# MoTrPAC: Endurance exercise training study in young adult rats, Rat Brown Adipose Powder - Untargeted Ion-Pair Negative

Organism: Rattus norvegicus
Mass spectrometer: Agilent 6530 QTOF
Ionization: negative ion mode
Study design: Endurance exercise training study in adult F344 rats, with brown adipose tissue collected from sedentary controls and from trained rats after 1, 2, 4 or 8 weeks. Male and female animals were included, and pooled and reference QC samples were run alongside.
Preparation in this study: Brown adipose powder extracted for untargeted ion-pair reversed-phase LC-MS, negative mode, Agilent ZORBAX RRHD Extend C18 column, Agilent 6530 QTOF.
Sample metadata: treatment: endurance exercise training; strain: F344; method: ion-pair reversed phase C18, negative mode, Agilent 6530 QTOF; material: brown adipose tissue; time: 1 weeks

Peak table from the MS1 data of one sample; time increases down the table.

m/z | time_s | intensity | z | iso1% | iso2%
476.057 | 110 | 2.0e3 | - | - | -
430.022 | 110 | 2.0e3 | - | - | -
61.989 | 111 | 3.0e3 | - | - | -
483.988 | 111 | 2.8e3 | - | - | -
93.046 | 111 | 2.7e3 | - | - | -
628.024 | 111 | 2.3e3 | - | - | -
572.943 | 113 | 2.0e3 | - | - | -
206.010 | 114 | 3.0e3 | - | - | -
410.940 | 115 | 2.6e3 | - | - | -
116.972 | 115 | 2.1e3 | - | - | -
440.971 | 115 | 2.0e3 | - | - | -
654.945 | 115 | 2.0e3 | - | - | -
143.991 | 116 | 4.8e3 | - | - | -
146.966 | 116 | 3.0e3 | - | - | -
223.020 | 116 | 3.0e3 | - | - | -
232.869 | 116 | 2.9e3 | - | - | -
469.030 | 116 | 2.4e3 | - | - | -
616.921 | 116 | 2.4e3 | - | - | -
480.985 | 117 | 1.0e4 | - | - | -
434.950 | 117 | 4.1e3 | - | - | -
518.953 | 117 | 2.3e3 | - | - | -
608.908 | 117 | 2.0e3 | - | - | -
516.953 | 118 | 4.5e3 | - | - | -
558.968 | 118 | 4.0e3 | 1 | 42 | -
450.923 | 118 | 3.0e3 | - | - | -
340.995 | 118 | 2.6e3 | - | - | -
368.921 | 118 | 2.2e3 | - | - | -
452.917 | 118 | 2.2e3 | - | - | -
796.959 | 118 | 2.0e3 | - | - | -
574.950 | 119 | 4.1e3 | - | - | -
218.007 | 119 | 2.8e3 | - | - | -
510.935 | 120 | 3.9e3 | - | - | -
580.978 | 120 | 2.9e3 | - | - | -
596.951 | 120 | 2.2e3 | - | - | -
680.954 | 120 | 2.0e3 | - | - | -
474.968 | 121 | 9.1e3 | 1 | 22 | 46
422.998 | 121 | 4.0e3 | - | - | -
387.026 | 121 | 3.8e3 | - | - | -
562.987 | 121 | 3.7e3 | - | - | -
492.952 | 121 | 3.4e3 | - | - | -
296.900 | 121 | 3.4e3 | - | - | -
490.961 | 121 | 2.8e3 | - | - | -
452.923 | 121 | 2.2e3 | - | - | -
634.950 | 121 | 2.1e3 | - | - | -
662.973 | 121 | 2.0e3 | - | - | -
398.982 | 122 | 9.7e3 | 1 | 22 | 45
538.999 | 122 | 8.7e3 | 1 | 18 | -
498.981 | 122 | 4.7e3 | - | - | -
482.982 | 122 | 4.7e3 | - | - | -
414.973 | 122 | 3.6e3 | - | - | -
576.943 | 122 | 3.5e3 | 1 | 58 | -
504.999 | 122 | 2.8e3 | - | - | -
572.955 | 122 | 2.7e3 | - | - | -
560.985 | 122 | 2.7e3 | - | - | -
598.958 | 122 | 2.6e3 | - | - | -
734.929 | 122 | 2.3e3 | 1 | 46 | -
559.964 | 122 | 2.3e3 | - | - | -
674.938 | 122 | 2.1e3 | - | - | -
392.965 | 123 | 6.8e3 | - | - | -
416.976 | 123 | 5.3e3 | - | - | -
621.001 | 123 | 4.7e3 | - | - | -
592.937 | 123 | 3.7e3 | 1 | 38 | -
496.962 | 123 | 3.1e3 | - | - | -
654.956 | 123 | 2.7e3 | - | - | -
534.922 | 123 | 2.6e3 | - | - | -
315.002 | 123 | 2.4e3 | - | - | -
374.926 | 123 | 2.2e3 | - | - | -
644.986 | 123 | 2.2e3 | - | - | -
210.922 | 123 | 2.2e3 | - | - | -
293.020 | 123 | 2.2e3 | - | - | -
494.940 | 123 | 2.2e3 | - | - | -
554.977 | 123 | 2.2e3 | - | - | -
564.987 | 123 | 2.1e3 | - | - | -
736.948 | 123 | 2.0e3 | - | - | -
636.973 | 123 | 2.0e3 | - | - | -
252.968 | 123 | 2.0e3 | - | - | -
135.031 | 124 | 7.6e3 | - | - | -
638.973 | 124 | 7.2e3 | 1 | 26 | 49
305.023 | 124 | 4.6e3 | - | - | -
478.995 | 124 | 3.4e3 | - | - | -
580.984 | 124 | 3.4e3 | - | - | -
532.927 | 124 | 3.3e3 | - | - | -
332.976 | 124 | 3.2e3 | - | - | -
627.018 | 124 | 3.1e3 | - | - | -
334.974 | 124 | 2.9e3 | - | - | -
514.955 | 124 | 2.6e3 | - | - | -
703.005 | 124 | 2.6e3 | - | - | -
632.956 | 124 | 2.6e3 | - | - | -
616.927 | 124 | 2.4e3 | - | - | -
552.886 | 124 | 2.4e3 | - | - | -
610.910 | 124 | 2.4e3 | - | - | -
403.015 | 124 | 2.1e3 | - | - | -
614.981 | 124 | 2.1e3 | - | - | -
481.986 | 124 | 2.1e3 | - | - | -
232.998 | 124 | 2.1e3 | - | - | -
410.945 | 124 | 2.0e3 | - | - | -
404.125 | 124 | 2.0e3 | - | - | -
556.971 | 125 | 9.0e3 | 1 | 28 | -
316.979 | 125 | 7.6e3 | - | - | -
545.015 | 125 | 6.0e3 | - | - | -
397.002 | 125 | 5.8e3 | - | - | -
318.975 | 125 | 3.7e3 | - | - | -
250.973 | 125 | 3.7e3 | - | - | -
714.959 | 125 | 3.7e3 | - | - | -
656.953 | 125 | 3.6e3 | - | - | -
321.018 | 125 | 3.3e3 | - | - | -
720.976 | 125 | 3.2e3 | - | - | -
394.962 | 125 | 3.2e3 | - | - | -
614.925 | 125 | 2.7e3 | - | - | -
658.947 | 125 | 2.7e3 | - | - | -
378.904 | 125 | 2.5e3 | - | - | -
550.891 | 125 | 2.4e3 | - | - | -
696.989 | 125 | 2.3e3 | - | - | -
436.945 | 126 | 2.2e3 | - | - | -
420.059 | 128 | 4.8e3 | - | - | -
256.094 | 128 | 3.0e3 | - | - | -
338.056 | 129 | 7.4e3 | - | - | -
442.041 | 129 | 2.9e3 | - | - | -
378.011 | 129 | 2.7e3 | - | - | -
460.013 | 129 | 2.4e3 | - | - | -
513.115 | 130 | 2.2e3 | - | - | -
409.129 | 131 | 8.5e3 | 1 | 24 | -
405.105 | 131 | 3.5e3 | - | - | -
392.152 | 131 | 3.0e3 | - | - | -
497.151 | 131 | 2.9e3 | - | - | -
509.104 | 131 | 2.6e3 | - | - | -
567.120 | 131 | 2.0e3 | - | - | -
415.147 | 132 | 6.7e3 | - | - | -
418.142 | 132 | 6.6e3 | 1 | 19 | -
189.097 | 132 | 5.5e3 | - | - | -
262.069 | 132 | 5.1e3 | - | - | -
568.224 | 132 | 4.6e3 | - | - | -
612.196 | 132 | 3.9e3 | 1 | 41 | -
440.123 | 132 | 3.6e3 | - | - | -
356.029 | 132 | 3.2e3 | - | - | -
715.281 | 132 | 3.0e3 | - | - | -
517.139 | 132 | 2.7e3 | - | - | -
644.208 | 132 | 2.7e3 | - | - | -
131.090 | 132 | 2.4e3 | - | - | -
492.135 | 132 | 2.3e3 | - | - | -
583.299 | 132 | 2.2e3 | - | - | -
539.213 | 132 | 2.0e3 | - | - | -
480.203 | 133 | 8.9e3 | 1 | 28 | -
486.221 | 133 | 8.1e3 | 1 | 25 | -
289.184 | 133 | 7.1e3 | - | - | -
430.223 | 133 | 6.0e3 | - | - | -
530.190 | 133 | 5.8e3 | 1 | 38 | 30
512.225 | 133 | 5.5e3 | - | - | -
304.102 | 133 | 5.4e3 | - | - | -
639.297 | 133 | 4.4e3 | - | - | -
427.102 | 133 | 4.3e3 | - | - | -
498.174 | 133 | 4.1e3 | 1 | 42 | 57
633.278 | 133 | 3.9e3 | - | - | -
536.210 | 133 | 3.4e3 | - | - | -
683.264 | 133 | 3.3e3 | - | - | -
589.317 | 133 | 3.0e3 | - | - | -
689.282 | 133 | 2.9e3 | - | - | -
520.156 | 133 | 2.8e3 | - | - | -
429.100 | 133 | 2.7e3 | - | - | -
733.244 | 133 | 2.5e3 | - | - | -
342.173 | 133 | 2.5e3 | - | - | -
467.046 | 133 | 2.5e3 | - | - | -
548.153 | 133 | 2.5e3 | - | - | -
651.249 | 133 | 2.4e3 | - | - | -
473.062 | 133 | 2.3e3 | - | - | -
399.099 | 133 | 2.3e3 | - | - | -
504.196 | 133 | 2.1e3 | - | - | -
424.095 | 133 | 2.1e3 | - | - | -
602.152 | 133 | 2.1e3 | - | - | -
662.177 | 133 | 2.0e3 | - | - | -
387.187 | 133 | 1.9e3 | - | - | -
562.205 | 134 | 5.8e3 | 1 | 39 | -
518.245 | 134 | 5.0e3 | - | - | -
339.164 | 134 | 4.1e3 | - | - | -
448.194 | 134 | 3.9e3 | - | - | -
580.170 | 134 | 2.8e3 | - | - | -
492.241 | 134 | 2.5e3 | - | - | -
598.136 | 134 | 2.3e3 | - | - | -
361.141 | 134 | 2.1e3 | - | - | -
469.134 | 134 | 2.1e3 | - | - | -
551.141 | 134 | 2.0e3 | - | - | -
354.083 | 135 | 3.3e3 | - | - | -
327.063 | 135 | 2.9e3 | - | - | -
325.041 | 135 | 2.8e3 | - | - | -
491.132 | 136 | 6.2e3 | - | - | -
408.213 | 136 | 3.0e3 | - | - | -
481.133 | 136 | 2.8e3 | - | - | -
250.951 | 136 | 2.2e3 | - | - | -
539.003 | 138 | 2.9e3 | - | - | -
616.089 | 138 | 2.9e3 | - | - | -
326.988 | 138 | 2.4e3 | - | - | -
387.028 | 138 | 2.3e3 | - | - | -
236.003 | 138 | 2.2e3 | - | - | -
554.056 | 138 | 2.2e3 | - | - | -
628.045 | 139 | 3.8e3 | - | - | -
646.020 | 139 | 2.0e3 | - | - | -
528.069 | 140 | 3.7e3 | - | - | -
630.042 | 140 | 2.4e3 | - | - | -
506.023 | 140 | 2.3e3 | - | - | -
376.098 | 141 | 6.8e3 | - | - | -
